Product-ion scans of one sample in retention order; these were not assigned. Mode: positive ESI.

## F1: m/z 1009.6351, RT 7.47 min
120.0808  10000 | 136.0752  8232 | 129.1025  7178 | 326.1695  5845 | 244.0923  4565 | 183.1487  4204 | 315.1298  4087 | 794.4011  4087 | 314.1162  3662 | 242.1480  3184 | 211.1435  2991 | 631.3376  2886 | 204.1337  2476 | 908.4912  2456 | 221.1301  2351 | 110.0704  2277 | 185.1270  2220 | 216.0948  2208 | 478.1928  2201 | 249.1202  2120 | 454.2289  2096 | 171.1118  1996

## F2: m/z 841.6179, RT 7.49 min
129.1025  10000 | 136.0759  9873 | 120.0808  8579 | 616.1751  5576 | 110.0709  4194 | 159.0923  4036 | 157.1330  3828 | 242.1474  3657 | 326.1698  3013 | 617.1824  2605 | 216.1374  2416 | 201.1234  2395 | 204.1321  2316 | 171.1115  2246 | 107.0486  2097 | 249.1246  2097 | 245.0816  2068 | 313.1883  2068 | 215.1388  1929 | 185.1280  1919 | 258.1062  1919 | 199.1810  1829

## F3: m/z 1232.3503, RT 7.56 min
120.0800  10000 | 615.1665  8579 | 616.1705  8267 | 129.1018  7183 | 136.0751  5952 | 204.0830  4927 | 138.0525  3840 | 227.0668  3298 | 632.0850  3279 | 110.0722  3257 | 181.0620  3193 | 571.1780  2986 | 617.1734  2986 | 249.1199  2903 | 649.3261  2734 | 155.0795  2673 | 649.5856  2673 | 885.3710  2610 | 167.0915  2588 | 159.0910  2568 | 261.1225  2463 | 130.0668  2422

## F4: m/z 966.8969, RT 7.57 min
120.0803  10000 | 129.1027  9385 | 136.0762  8940 | 110.0718  6997 | 159.0899  4875 | 360.1564  3757 | 201.1232  3477 | 169.1303  3337 | 388.1521  3074 | 351.1656  2988 | 183.1118  2891 | 272.1243  2710 | 160.0887  2695 | 289.0828  2654 | 187.1047  2612 | 617.1793  2612 | 242.1504  2583 | 243.1385  2583 | 217.1355  2527 | 173.1235  2500 | 277.1200  2472 | 173.0916  2333

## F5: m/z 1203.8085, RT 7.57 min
129.1016  10000 | 136.0741  8076 | 159.0908  6177 | 616.1731  4609 | 120.0815  4429 | 226.1186  4294 | 173.1268  4250 | 200.1377  4207 | 227.1006  3804 | 428.2076  3691 | 244.1325  3669 | 138.0507  3489 | 229.1161  3423 | 201.1222  3333 | 617.1783  3333 | 516.2158  3267 | 268.1654  3223 | 244.0914  3132 | 130.0674  3110 | 284.1254  3088 | 300.1241  3020 | 110.0696  2930

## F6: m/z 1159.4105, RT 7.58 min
120.0820  10000 | 136.0748  9180 | 129.1023  6162 | 168.0647  5557 | 213.1594  4602 | 186.0766  4285 | 201.1220  4285 | 173.1254  4260 | 183.1475  4207 | 204.0856  3784 | 284.1260  3650 | 454.2256  3625 | 438.2434  3545 | 200.1024  3467 | 159.0927  3413 | 616.1632  3386 | 624.3375  3386 | 328.2093  3359 | 185.1271  3306 | 558.1691  3201 | 212.1073  3096 | 111.0743  2988

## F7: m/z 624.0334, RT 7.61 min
622.0289  10000 | 540.0052  1359 | 477.9893  549 | 455.9877  489 | 558.0159  457 | 475.9927  370 | 393.9711  355

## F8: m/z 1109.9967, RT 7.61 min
129.1024  10000 | 136.0762  9370 | 120.0795  5142 | 240.0964  4644 | 159.0919  4595 | 226.1172  3999 | 110.0729  3635 | 103.0547  3521 | 240.1344  3354 | 169.1293  3323 | 645.3374  3240 | 186.1227  2793 | 328.1595  2661 | 130.0622  2561 | 329.1424  2529 | 709.0486  2512 | 168.0615  2396 | 200.1413  2347 | 260.1402  2347 | 200.1023  2330 | 586.2476  2330 | 215.1358  2314

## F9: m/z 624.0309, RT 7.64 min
622.0283  10000 | 540.0054  1445 | 477.9878  563 | 475.9929  392 | 558.0153  382

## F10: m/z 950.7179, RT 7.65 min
129.1019  10000 | 136.0754  6318 | 120.0811  5166 | 213.0850  3940 | 159.0910  3545 | 159.1113  2578 | 201.1235  2422 | 226.1162  2152 | 130.0642  2100 | 642.3642  1964 | 207.1124  1943 | 110.0725  1851 | 145.0607  1840 | 215.1373  1840 | 229.1148  1830 | 244.1348  1830 | 197.1294  1809 | 195.1159  1788 | 143.1161  1747 | 141.1022  1685 | 217.1328  1674 | 185.0910  1621

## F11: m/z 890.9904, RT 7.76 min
120.0809  10000 | 136.0752  7031 | 129.1017  5903 | 159.0910  5156 | 204.0849  3394 | 110.0707  3191 | 197.1267  3137 | 138.0558  2925 | 103.0532  2847 | 169.0958  2544 | 211.1428  2377 | 240.1349  2377 | 141.1007  2366 | 173.1260  2299 | 212.1002  2255 | 235.1123  2244 | 130.1046  1953 | 469.2285  1942 | 186.0892  1897 | 277.1174  1842 | 157.1318  1830 | 185.1648  1819

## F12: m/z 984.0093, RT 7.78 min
120.0818  10000 | 129.1001  9556 | 159.0920  6187 | 138.0542  6094 | 136.0743  5967 | 168.0657  5615 | 183.1142  3794 | 204.0876  3535 | 185.1312  3315 | 110.0698  3259 | 201.1168  3130 | 215.1446  3020 | 242.1486  2947 | 197.1252  2927 | 343.1647  2854 | 226.1172  2761 | 195.0765  2744 | 150.0537  2688 | 622.2434  2634 | 126.0585  2561 | 155.1167  2522 | 188.1134  2522

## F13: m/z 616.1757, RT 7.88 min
616.1758  10000 | 557.1623  6050 | 558.1636  2725 | 559.1627  794 | 614.1767  761 | 543.1430  462 | 556.1776  449 | 555.1666  412 | 557.2274  359 | 499.1496  319 | 614.1136  319 | 129.0994  312 | 498.1523  286 | 311.8942  282 | 338.1975  282 | 117.0556  249 | 269.1838  243 | 383.0006  239 | 285.9190  233 | 213.0879  229 | 233.9142  229 | 438.1671  229

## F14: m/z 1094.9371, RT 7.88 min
136.0750  10000 | 129.1004  7266 | 242.1464  6699 | 234.1095  5879 | 138.0546  5488 | 120.0807  5078 | 204.0897  4473 | 347.1897  4023 | 201.1228  3906 | 217.0816  3906 | 243.1364  3652 | 186.0720  3613 | 245.1300  3516 | 171.1147  3105 | 173.1248  3086 | 225.1212  2930 | 157.0960  2793 | 130.1062  2598 | 288.1147  2598 | 259.1043  2559 | 121.0826  2539 | 229.1277  2500

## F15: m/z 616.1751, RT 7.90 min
616.1760  10000 | 557.1631  5718 | 558.1664  1665 | 614.1810  1054 | 498.1532  875 | 559.1677  455 | 498.1967  280 | 376.4042  273 | 599.1422  270 | 556.1660  264 | 555.1639  257 | 540.0059  254 | 559.7484  247 | 263.1068  234 | 573.7366  234 | 506.5237  231 | 199.9688  228 | 499.1491  218 | 540.0595  218 | 287.1471  211 | 348.7630  208 | 545.1575  208

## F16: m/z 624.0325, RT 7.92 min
622.0288  10000 | 540.0051  1202 | 477.9889  458 | 558.0156  454 | 393.9691  421

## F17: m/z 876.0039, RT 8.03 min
129.1009  10000 | 120.0800  9941 | 136.0765  7705 | 159.0927  5825 | 595.3201  3188 | 143.1171  3130 | 217.0797  3130 | 132.0796  3018 | 212.1010  2942 | 121.0833  2866 | 198.0885  2600 | 187.0850  2505 | 745.3456  2505 | 207.1133  2485 | 259.1001  2467 | 446.1753  2429 | 199.1122  2334 | 185.1663  2258 | 339.1923  2258 | 177.1004  2220 | 157.0935  2201 | 328.1192  2201

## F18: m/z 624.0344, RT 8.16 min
622.0286  10000 | 540.0049  1241 | 477.9882  430 | 558.0167  407 | 393.9690  369 | 475.9918  337

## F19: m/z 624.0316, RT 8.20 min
622.0289  10000 | 540.0045  1255 | 477.9887  516 | 558.0149  446 | 475.9919  394

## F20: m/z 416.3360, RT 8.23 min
416.3371  10000 | 144.1014  2124 | 145.0468  1892 | 133.0641  1685 | 237.2219  1208 | 113.0599  1160 | 212.0444  1123 | 306.2084  1062 | 219.2101  1050 | 177.0088  1038 | 307.8141  1038 | 184.0714  964 | 135.1169  916 | 233.0575  916 | 163.1470  879 | 161.9869  867 | 109.1005  842 | 317.1855  818 | 157.0997  793 | 257.9985  793 | 314.0320  793 | 294.8612  781

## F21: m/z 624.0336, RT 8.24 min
622.0286  10000 | 540.0048  1229 | 477.9869  583 | 558.0126  443 | 393.9689  349

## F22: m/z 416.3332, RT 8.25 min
416.3377  10000 | 133.0667  2920 | 339.2485  1970 | 149.1322  1898 | 123.0798  1825 | 357.2602  1807 | 145.0462  1533 | 269.1706  1223 | 185.1560  1186 | 215.9000  1186 | 344.2891  1186 | 399.2393  1186 | 85.0319  1168 | 103.0381  1168 | 126.9827  1168 | 159.9692  1150 | 300.9441  1150 | 117.0900  1095 | 155.9992  1095 | 173.1425  1095 | 152.0570  1077 | 154.1273  1077

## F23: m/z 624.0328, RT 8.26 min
622.0289  10000 | 540.0054  1364 | 558.0157  452 | 477.9878  451 | 393.9696  397 | 475.9927  392 | 624.0320  314 | 455.9865  305

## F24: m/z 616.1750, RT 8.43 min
616.1742  10000 | 313.2751  5405 | 557.1637  3528 | 558.1602  1909 | 188.0929  1844 | 559.1732  1619 | 514.3011  1423 | 532.2993  1370 | 142.0856  1208 | 170.0842  1111 | 294.0814  1100 | 110.0687  1046 | 220.0341  1046 | 313.1565  1014 | 614.1787  1014 | 314.2764  949 | 581.3256  874 | 460.2459  863 | 323.2112  852 | 415.4875  852 | 152.0695  831 | 427.0168  755

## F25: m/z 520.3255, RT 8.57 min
184.0682  10000 | 104.1041  2112 | 520.3246  1624 | 146.9778  1278 | 313.2649  1063 | 124.9959  729 | 459.2349  666 | 185.0714  495 | 337.2639  430 | 314.2667  402 | 502.3153  374

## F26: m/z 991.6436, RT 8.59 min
184.0684  10000 | 496.3255  5078 | 497.3280  1181 | 991.6450  849 | 104.1040  372 | 185.0701  316

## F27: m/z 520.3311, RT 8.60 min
184.0705  10000 | 104.1054  2212 | 146.9792  1720 | 520.3321  1390 | 313.2690  1140 | 124.9982  651 | 185.0734  642 | 459.2406  621 | 337.2668  474 | 258.1055  438 | 502.3209  411 | 314.2693  328

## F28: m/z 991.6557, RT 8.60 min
184.0703  10000 | 496.3309  4219 | 497.3342  1530 | 991.6566  904 | 185.0733  663 | 120.0791  609 | 136.0724  555 | 104.1051  551 | 129.0991  527 | 478.3132  503 | 518.3121  428 | 124.9970  353 | 169.1332  337 | 110.0688  335 | 198.0864  315 | 510.3453  302

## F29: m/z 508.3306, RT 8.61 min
184.0704  10000 | 508.3324  1669 | 104.1053  1443 | 124.9987  1401 | 166.0580  1401 | 490.3149  1129 | 105.1061  931 | 185.0727  785 | 325.2626  705 | 314.2617  602 | 313.2649  555 | 459.2358  522 | 271.9853  451 | 460.2390  423 | 491.3134  418 | 121.1026  390 | 478.3282  352 | 480.2735  338 | 284.9810  315 | 450.1962  310 | 420.9080  306 | 139.1395  301

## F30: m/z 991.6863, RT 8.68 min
496.3481  10000 | 497.3506  2246 | 184.0762  2153 | 991.6880  1174 | 104.1088  815 | 478.3357  424 | 498.3525  352

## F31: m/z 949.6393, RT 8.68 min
496.3473  10000 | 497.3506  2206 | 184.0761  1919 | 104.1086  737 | 478.3348  378 | 498.3513  347

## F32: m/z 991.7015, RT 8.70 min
496.3557  10000 | 497.3568  4143 | 184.0792  3362 | 991.7006  2164 | 104.1104  1947 | 478.3416  761 | 498.3591  597

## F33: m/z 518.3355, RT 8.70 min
459.2601  10000 | 104.1103  2852 | 460.2631  2295 | 313.2818  2196 | 146.9854  2024 | 518.3350  1377 | 184.0775  610 | 314.2845  462 | 461.2654  424

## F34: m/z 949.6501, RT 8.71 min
496.3531  10000 | 497.3551  2598 | 184.0784  2505 | 104.1096  1027 | 498.3586  457 | 478.3414  443

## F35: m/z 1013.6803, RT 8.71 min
518.3356  10000 | 459.2599  3184 | 104.1097  2930 | 519.3380  2700 | 1013.6807  1476 | 496.3517  1401 | 460.2638  751 | 184.0779  583 | 520.3419  582

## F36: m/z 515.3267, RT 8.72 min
459.2602  10000 | 104.1101  3206 | 313.2815  2097 | 146.9855  1858 | 460.2627  881 | 478.3410  761 | 184.0774  358

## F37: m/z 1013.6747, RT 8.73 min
518.3328  10000 | 104.1094  3201 | 459.2582  3015 | 519.3344  2527 | 496.3501  1331 | 1013.6750  1183 | 460.2606  647 | 184.0779  554 | 520.3395  435

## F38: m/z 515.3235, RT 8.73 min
459.2580  10000 | 104.1093  3711 | 313.2795  2717 | 146.9848  1913 | 460.2603  912 | 478.3372  737 | 184.0769  465 | 515.3242  324 | 162.9498  322

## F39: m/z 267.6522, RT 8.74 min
136.9339  10000 | 184.0778  8726 | 104.1080  6870 | 112.9942  6548 | 162.9501  6343 | 154.9448  4849 | 180.9616  4163 | 135.9248  3999 | 125.0038  3596 | 118.9236  3555 | 172.9578  2888 | 210.9725  2344 | 139.0353  2323 | 163.0186  2242 | 228.9850  2222 | 192.9601  2122 | 143.9716  1798 | 198.9753  1758 | 184.1177  1718 | 105.1104  1677 | 133.1287  1576 | 153.1016  1555

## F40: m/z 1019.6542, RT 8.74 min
496.3496  10000 | 184.0770  3416 | 104.1093  3254 | 497.3538  2656 | 991.6904  931 | 518.3329  732 | 519.3358  732 | 520.3418  729 | 478.3414  728 | 498.3543  665 | 992.6956  528 | 460.2589  527 | 378.9967  465 | 673.2609  447 | 510.3635  322 | 552.2696  315

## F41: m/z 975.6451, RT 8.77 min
496.3424  10000 | 497.3449  2607 | 184.0741  2238 | 104.1079  1207 | 478.3298  729 | 339.2892  580 | 498.3457  487 | 120.0806  316

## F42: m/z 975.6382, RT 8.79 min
496.3386  10000 | 497.3399  2903 | 184.0726  2898 | 104.1078  807 | 339.2883  775 | 478.3251  625 | 129.1020  432 | 185.0742  348

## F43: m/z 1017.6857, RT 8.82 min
184.0724  10000 | 496.3366  7358 | 522.3526  4233 | 104.1064  2146 | 523.3566  1860 | 120.0800  1582 | 518.3102  1439 | 497.3442  1346 | 1017.6849  1305 | 339.2856  1094 | 204.0908  1077 | 478.3146  1019 | 129.1025  993 | 169.0991  993 | 185.0780  934 | 181.0916  892 | 546.3320  850 | 159.0916  842 | 997.0818  833 | 258.1062  817 | 138.0546  791 | 540.3621  783

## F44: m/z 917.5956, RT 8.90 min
480.3074  10000 | 339.2873  8252 | 438.2959  5864 | 481.3100  2661 | 462.2981  2150 | 340.2912  1979 | 266.2814  1710 | 308.2910  1205 | 284.2931  1067 | 439.2978  1024 | 420.2840  935 | 155.0094  917 | 482.3094  843 | 216.0625  771 | 463.2995  699 | 419.2534  683 | 129.1030  471 | 265.2503  466 | 285.2953  457 | 267.2897  414 | 341.2946  345 | 364.2615  340

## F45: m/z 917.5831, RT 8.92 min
480.2996  10000 | 339.2828  9355 | 438.2893  4463 | 462.2907  2737 | 481.3017  2517 | 340.2853  2328 | 439.2910  1959 | 266.2776  1567 | 463.2928  951 | 120.0779  779 | 129.0996  772 | 419.2473  764 | 522.3450  748 | 284.2891  746 | 420.2791  704 | 198.0513  642 | 308.2878  572 | 155.0088  554 | 440.3007  483 | 216.0587  470 | 341.2924  457 | 200.1370  434

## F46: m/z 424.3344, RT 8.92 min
424.3344  10000 | 144.1010  2198 | 263.2320  2136 | 161.1268  1838 | 219.2062  1702 | 133.1001  1603 | 184.0722  1503 | 286.1328  1503 | 151.1113  1342 | 203.1771  1279 | 245.2193  1267 | 111.1136  1218 | 179.1771  1056 | 265.9409  1006 | 165.1674  956 | 167.0143  919 | 229.9417  907 | 239.9685  907 | 175.0044  894 | 264.2289  882 | 166.1266  870 | 187.1383  870

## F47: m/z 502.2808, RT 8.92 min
459.2397  10000 | 339.2837  2917 | 441.2323  2184 | 460.2449  2037 | 194.9995  1609 | 502.2768  1268 | 475.2076  1239 | 340.2873  1215 | 184.0692  1157 | 120.9670  822 | 145.9963  740 | 164.0039  740 | 476.2022  740 | 104.1032  704 | 135.1156  658 | 442.2292  634 | 176.9887  628 | 192.9568  581 | 341.2888  576 | 361.2666  522 | 228.9758  493 | 443.2390  493

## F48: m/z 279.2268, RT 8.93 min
136.9283  10000 | 154.9386  5298 | 192.9530  4294 | 184.0692  4180 | 95.0832  3386 | 118.9179  3193 | 210.9632  2793 | 162.9418  2761 | 180.9525  2668 | 178.0769  2394 | 165.0667  2161 | 124.9974  2111 | 104.1046  2043 | 195.0784  1868 | 167.0824  1584 | 228.9722  1493 | 109.1001  1376 | 177.0659  1351 | 174.9458  1343 | 131.0826  1293 | 135.1144  1251 | 198.9599  1251

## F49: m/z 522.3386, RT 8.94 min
184.0678  10000 | 104.1037  2502 | 522.3365  2068 | 124.9955  748 | 185.0696  657 | 504.3260  543 | 339.2768  401

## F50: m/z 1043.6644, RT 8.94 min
522.3361  10000 | 523.3384  2986 | 184.0663  2751 | 1043.6633  1610 | 104.1031  1522 | 524.3400  573 | 504.3258  512

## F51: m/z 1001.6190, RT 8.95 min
522.3356  10000 | 523.3390  2764 | 184.0665  1871 | 104.1029  1017 | 524.3389  612 | 504.3256  435 | 480.3248  418

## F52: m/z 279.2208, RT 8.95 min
184.0653  10000 | 136.9267  8252 | 162.9412  5239 | 154.9367  4851 | 112.9868  4209 | 104.1038  3809 | 192.9530  3694 | 180.9496  3616 | 210.9567  3101 | 135.1126  3037 | 198.9597  2922 | 118.9167  2754 | 135.9182  2549 | 163.0116  2162 | 109.0986  1995 | 165.0632  1930 | 130.9954  1879 | 216.9713  1686 | 179.0752  1674 | 228.9697  1674 | 167.0811  1648 | 95.0820  1635

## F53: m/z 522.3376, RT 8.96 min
184.0674  10000 | 104.1034  2323 | 522.3356  1913 | 124.9953  844 | 185.0693  600 | 504.3236  526 | 339.2755  465

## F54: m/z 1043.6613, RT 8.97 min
522.3346  10000 | 523.3374  2866 | 184.0661  2473 | 104.1030  1643 | 1043.6624  1154 | 524.3389  723 | 504.3239  541

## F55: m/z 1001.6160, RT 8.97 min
522.3349  10000 | 523.3375  3320 | 184.0654  2722 | 104.1029  1077 | 524.3389  802 | 504.3226  645 | 480.3238  385

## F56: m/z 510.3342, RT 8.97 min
184.0661  10000 | 104.1023  1304 | 510.3360  1099 | 337.2602  1090 | 185.0714  746 | 124.9955  412

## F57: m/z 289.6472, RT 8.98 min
184.0641  10000 | 255.9916  8398 | 237.9829  7832 | 196.9229  5557 | 206.9153  5317 | 124.9959  5044 | 183.0965  4553 | 104.1023  3752 | 240.0909  3533 | 214.9318  3479 | 185.0009  2769 | 252.9433  2458 | 287.1350  2423 | 225.9847  2368 | 167.0636  2295 | 208.9234  2258 | 254.9524  2186 | 283.0065  2186 | 197.0948  2168 | 201.9289  2131 | 272.9839  2131 | 274.9831  2131

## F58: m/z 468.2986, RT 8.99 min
327.2822  10000 | 328.2857  2286 | 296.2878  1642 | 297.2920  710 | 173.0193  699 | 271.2580  649 | 233.0593  623 | 329.2868  573 | 205.0217  532 | 155.0068  517 | 184.0686  446 | 109.1026  436 | 216.0363  416 | 136.0588  365 | 206.1369  360 | 235.2371  360 | 198.0453  345 | 218.0364  345 | 260.1278  345 | 261.9005  340 | 216.0571  334 | 364.0513  334

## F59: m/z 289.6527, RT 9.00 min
184.0682  10000 | 237.9877  5166 | 104.1061  4038 | 199.9301  3997 | 124.9974  3975 | 256.0009  3745 | 168.0761  3723 | 170.9103  3411 | 196.9316  3389 | 183.0987  3179 | 240.0932  3179 | 213.9366  2742 | 184.9246  2427 | 146.9769  2301 | 206.9254  2301 | 198.1131  2134 | 172.9129  2072 | 181.0224  2072 | 135.1145  2051 | 269.0029  2029 | 136.9274  1967 | 185.0708  1967

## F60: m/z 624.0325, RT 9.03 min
622.0287  10000 | 540.0039  1270 | 477.9891  466 | 558.0154  415 | 393.9695  396 | 455.9862  338 | 475.9911  331

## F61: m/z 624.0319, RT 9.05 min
622.0285  10000 | 540.0041  1113 | 477.9885  493 | 475.9911  341 | 558.0159  338 | 393.9705  322

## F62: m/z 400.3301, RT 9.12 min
400.3288  10000 | 341.2570  3318 | 144.0980  1670 | 239.2287  977 | 342.2652  874 | 116.9701  696 | 184.0675  696 | 115.9600  656 | 257.2423  561 | 117.9584  548 | 131.9731  523 | 144.1217  470 | 109.0987  433 | 159.9628  404 | 327.9793  383 | 133.9682  322 | 272.9414  322 | 181.0891  309 | 355.8527  305 | 180.9607  301 | 212.9453  289 | 268.9738  289

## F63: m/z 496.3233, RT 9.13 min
184.0670  10000 | 313.2624  1720 | 104.1039  1316 | 496.3214  943 | 185.0699  927 | 353.2867  602 | 124.9970  539 | 166.0566  444 | 155.0051  432 | 109.0979  412 | 357.1373  408 | 314.2668  400 | 225.0846  372 | 203.0499  360 | 163.0070  349 | 478.3103  341 | 232.0706  309 | 184.1040  305

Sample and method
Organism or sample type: Homo sapiens
Acquired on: maXis
Preparation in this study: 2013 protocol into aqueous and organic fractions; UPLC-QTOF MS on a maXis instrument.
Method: aqueous extract, maXis
Material: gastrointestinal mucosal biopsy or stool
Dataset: Human dataset
